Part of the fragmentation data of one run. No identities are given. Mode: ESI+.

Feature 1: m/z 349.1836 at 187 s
Very strong (over 60%): m/z 349.1833
Medium (5 to 25%): m/z 348.1613

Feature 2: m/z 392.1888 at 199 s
Very strong (over 60%): m/z 392.1899
Strong (25 to 60%): m/z 149.0260

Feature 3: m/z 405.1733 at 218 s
Very strong (over 60%): m/z 405.1734
Strong (25 to 60%): m/z 347.1682
Medium (5 to 25%): m/z 387.1624
Weak (up to 5%): m/z 348.1703

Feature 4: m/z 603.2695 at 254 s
Very strong (over 60%): m/z 415.1649
Strong (25 to 60%): m/z 227.0591 245.0696 263.0796
Medium (5 to 25%): m/z 416.1662 417.1750
Weak (up to 5%): m/z 228.0614

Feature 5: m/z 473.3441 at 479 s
Very strong (over 60%): m/z 473.3446
Medium (5 to 25%): m/z 113.9651 115.9639
Weak (up to 5%): m/z 117.9580

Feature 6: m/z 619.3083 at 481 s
Very strong (over 60%): m/z 619.3076
Medium (5 to 25%): m/z 499.3610

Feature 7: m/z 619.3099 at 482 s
Very strong (over 60%): m/z 619.3094
Medium (5 to 25%): m/z 499.3611
Weak (up to 5%): m/z 500.3583 539.3552

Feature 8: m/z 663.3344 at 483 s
Very strong (over 60%): m/z 663.3356
Weak (up to 5%): m/z 543.3901 544.3881 562.4031 563.4059 661.4025

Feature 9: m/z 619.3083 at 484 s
Very strong (over 60%): m/z 619.3088
Medium (5 to 25%): m/z 499.3589
Weak (up to 5%): m/z 177.1097 500.3616 501.3562 539.3613

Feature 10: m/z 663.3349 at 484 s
Very strong (over 60%): m/z 663.3354
Weak (up to 5%): m/z 309.1228 543.3826 544.3871 561.3986 562.4014 563.3945

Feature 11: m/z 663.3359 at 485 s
Very strong (over 60%): m/z 663.3378
Medium (5 to 25%): m/z 543.3853
Weak (up to 5%): m/z 561.3968

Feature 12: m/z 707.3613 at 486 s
Very strong (over 60%): m/z 707.3622
Medium (5 to 25%): m/z 607.4338
Weak (up to 5%): m/z 587.4218 605.4252 606.4268

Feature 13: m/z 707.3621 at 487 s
Very strong (over 60%): m/z 707.3621
Weak (up to 5%): m/z 133.0895 587.4098 605.4219 606.4221 607.4248

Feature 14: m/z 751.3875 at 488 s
Very strong (over 60%): m/z 751.3865
Medium (5 to 25%): m/z 651.4572
Weak (up to 5%): m/z 649.4493 650.4580

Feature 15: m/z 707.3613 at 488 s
Very strong (over 60%): m/z 707.3610
Medium (5 to 25%): m/z 605.4298 607.4345
Weak (up to 5%): m/z 133.0876 177.1109 587.4158

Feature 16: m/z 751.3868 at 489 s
Very strong (over 60%): m/z 751.3863
Medium (5 to 25%): m/z 650.4477
Weak (up to 5%): m/z 631.4260 651.4525

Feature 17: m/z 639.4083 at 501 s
Very strong (over 60%): m/z 639.4086

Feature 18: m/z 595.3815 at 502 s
Very strong (over 60%): m/z 595.3827
Weak (up to 5%): m/z 509.2772

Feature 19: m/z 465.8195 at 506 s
Very strong (over 60%): m/z 463.3022
Strong (25 to 60%): m/z 464.3055
Medium (5 to 25%): m/z 133.0858 377.1868
Weak (up to 5%): m/z 177.1114

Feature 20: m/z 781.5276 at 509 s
Very strong (over 60%): m/z 781.5265

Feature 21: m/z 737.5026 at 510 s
Very strong (over 60%): m/z 737.5024

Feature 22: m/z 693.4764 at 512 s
Very strong (over 60%): m/z 693.4766

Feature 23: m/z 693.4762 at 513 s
Very strong (over 60%): m/z 693.4752
Weak (up to 5%): m/z 133.0862

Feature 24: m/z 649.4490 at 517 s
Very strong (over 60%): m/z 649.4480
Weak (up to 5%): m/z 648.3981

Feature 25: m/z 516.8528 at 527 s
Very strong (over 60%): m/z 133.0852 144.0754 177.1137 221.1376 333.1850 377.2130
Strong (25 to 60%): m/z 166.0877 289.1675 375.2184

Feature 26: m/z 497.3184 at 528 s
Very strong (over 60%): m/z 497.3201
Medium (5 to 25%): m/z 133.0866 144.0739 177.1110 333.1824 375.1983 377.2170 419.2254 427.2070

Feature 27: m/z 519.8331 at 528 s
Very strong (over 60%): m/z 519.8326
Strong (25 to 60%): m/z 517.3717
Medium (5 to 25%): m/z 133.0841 144.0778 162.9886 177.1090 359.2065 377.2110 378.2061 421.2001

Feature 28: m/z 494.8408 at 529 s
Very strong (over 60%): m/z 133.0853 144.0767 177.1124 221.1428 289.1568 333.1855 377.2178
Strong (25 to 60%): m/z 134.0891 385.2478

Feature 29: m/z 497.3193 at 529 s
Very strong (over 60%): m/z 497.3180
Medium (5 to 25%): m/z 133.0850 144.0775 166.0856 177.1109 289.1609 333.1857 399.2692 494.3069 494.7999

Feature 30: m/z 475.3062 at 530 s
Very strong (over 60%): m/z 475.3056
Strong (25 to 60%): m/z 473.3450
Medium (5 to 25%): m/z 166.0881 177.1118 333.1834 375.2114 472.2987

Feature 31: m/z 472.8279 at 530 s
Very strong (over 60%): m/z 133.0853
Strong (25 to 60%): m/z 166.0876 177.1115 333.1891
Medium (5 to 25%): m/z 144.0764 289.1633 375.1971 377.2217 437.2254

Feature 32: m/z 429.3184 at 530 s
Very strong (over 60%): m/z 311.2939 429.3167
Strong (25 to 60%): m/z 427.2091
Medium (5 to 25%): m/z 312.2970 324.3253 325.3284

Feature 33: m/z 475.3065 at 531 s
Very strong (over 60%): m/z 475.3048
Medium (5 to 25%): m/z 133.0852 177.1108 473.3419
Weak (up to 5%): m/z 472.8043

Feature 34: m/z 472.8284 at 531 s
Very strong (over 60%): m/z 471.2355
Medium (5 to 25%): m/z 133.0876 142.9378 166.0863 177.1143 333.1868 391.2808

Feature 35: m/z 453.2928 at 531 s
Very strong (over 60%): m/z 453.2926
Medium (5 to 25%): m/z 369.3000 370.3037 371.3056 377.2216 450.7707

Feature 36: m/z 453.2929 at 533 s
Very strong (over 60%): m/z 453.2904
Medium (5 to 25%): m/z 133.0863 333.1895 369.2927 370.2973 371.3073 377.2146 450.7831

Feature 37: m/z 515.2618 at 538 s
Very strong (over 60%): m/z 515.2615
Medium (5 to 25%): m/z 142.9377 435.3085
Weak (up to 5%): m/z 391.2771 395.3087

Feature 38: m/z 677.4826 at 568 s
Very strong (over 60%): m/z 677.4833

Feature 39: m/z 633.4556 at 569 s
Very strong (over 60%): m/z 633.4564
Weak (up to 5%): m/z 633.3735

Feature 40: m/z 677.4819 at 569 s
Very strong (over 60%): m/z 677.4827
Weak (up to 5%): m/z 676.4240

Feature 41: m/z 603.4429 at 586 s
Very strong (over 60%): m/z 603.4437
Weak (up to 5%): m/z 600.4188

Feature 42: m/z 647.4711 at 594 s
Very strong (over 60%): m/z 647.4710
Weak (up to 5%): m/z 133.0854

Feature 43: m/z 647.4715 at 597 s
Very strong (over 60%): m/z 647.4720
Weak (up to 5%): m/z 646.5695

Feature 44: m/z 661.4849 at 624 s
Very strong (over 60%): m/z 661.4850

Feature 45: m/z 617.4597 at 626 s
Very strong (over 60%): m/z 617.4586

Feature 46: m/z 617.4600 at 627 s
Very strong (over 60%): m/z 617.4603

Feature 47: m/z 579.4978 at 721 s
Very strong (over 60%): m/z 579.4961

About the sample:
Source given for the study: Homo sapiens
MS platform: maXis
Preparation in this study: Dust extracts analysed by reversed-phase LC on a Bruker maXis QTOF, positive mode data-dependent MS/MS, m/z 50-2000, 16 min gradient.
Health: no asthma
Material: child mattress dust
Data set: Mattress Dust
Tags: asthma
